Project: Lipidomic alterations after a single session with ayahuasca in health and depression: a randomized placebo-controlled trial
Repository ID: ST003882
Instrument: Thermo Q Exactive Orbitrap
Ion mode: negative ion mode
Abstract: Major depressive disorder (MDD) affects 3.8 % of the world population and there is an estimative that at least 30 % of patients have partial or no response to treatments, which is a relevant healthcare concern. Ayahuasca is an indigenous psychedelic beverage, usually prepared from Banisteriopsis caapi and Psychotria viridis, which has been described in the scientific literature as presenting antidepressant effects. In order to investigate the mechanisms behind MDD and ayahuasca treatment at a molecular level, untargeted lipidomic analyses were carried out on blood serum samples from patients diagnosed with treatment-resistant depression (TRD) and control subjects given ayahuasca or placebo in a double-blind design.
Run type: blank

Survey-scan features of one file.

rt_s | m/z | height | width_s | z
391 | 313.2384 | 6.8e4 | 3 | -
391 | 246.9941 | 6.4e4 | 22 | -
392 | 838.5599 | 9.0e4 | 27 | -
392 | 161.0455 | 8.0e4 | 45 | -
392 | 364.9280 | 7.6e4 | 47 | -
392 | 406.9362 | 7.4e4 | 43 | -
392 | 298.1564 | 7.0e4 | 24 | -
392 | 153.0920 | 6.4e4 | 9 | -
393 | 301.0776 | 7.9e4 | 12 | -
393 | 280.2363 | 6.6e4 | 13 | -
393 | 294.1791 | 6.4e4 | 23 | -
393 | 353.9293 | 6.1e4 | 12 | -
393 | 156.9515 | 6.6e4 | 7 | -
394 | 387.2026 | 8.3e4 | 89 | -
394 | 136.0166 | 6.4e4 | 11 | -
395 | 217.0124 | 2.5e5 | 14 | -
395 | 140.9718 | 1.2e5 | 23 | -
395 | 355.0106 | 9.8e4 | 28 | -
396 | 259.1189 | 8.3e4 | 58 | -
396 | 332.8840 | 8.1e4 | 12 | -
396 | 217.1081 | 8.1e4 | 54 | -
396 | 241.1808 | 7.7e4 | 3 | -
397 | 428.9150 | 7.7e4 | 14 | -
397 | 141.0261 | 7.5e4 | 7 | -
398 | 381.3374 | 7.1e4 | 24 | -
399 | 187.1339 | 1.0e5 | 60 | -
399 | 311.2955 | 6.8e4 | 7 | -
399 | 229.1079 | 6.6e4 | 23 | -
399 | 343.1759 | 6.4e4 | 16 | -
399 | 457.9984 | 8.3e4 | 36 | -
399 | 490.8730 | 7.3e4 | 15 | -
400 | 141.0112 | 2.2e5 | 10 | -
400 | 569.2223 | 7.2e4 | 21 | -
400 | 183.0046 | 6.1e4 | 15 | -
401 | 217.0883 | 1.3e5 | 18 | -
401 | 257.2396 | 7.7e4 | 21 | -
401 | 358.9510 | 6.7e4 | 7 | -
401 | 253.1443 | 6.7e4 | 13 | -
402 | 269.1396 | 6.4e4 | 4 | -
402 | 361.1870 | 6.3e4 | 13 | -
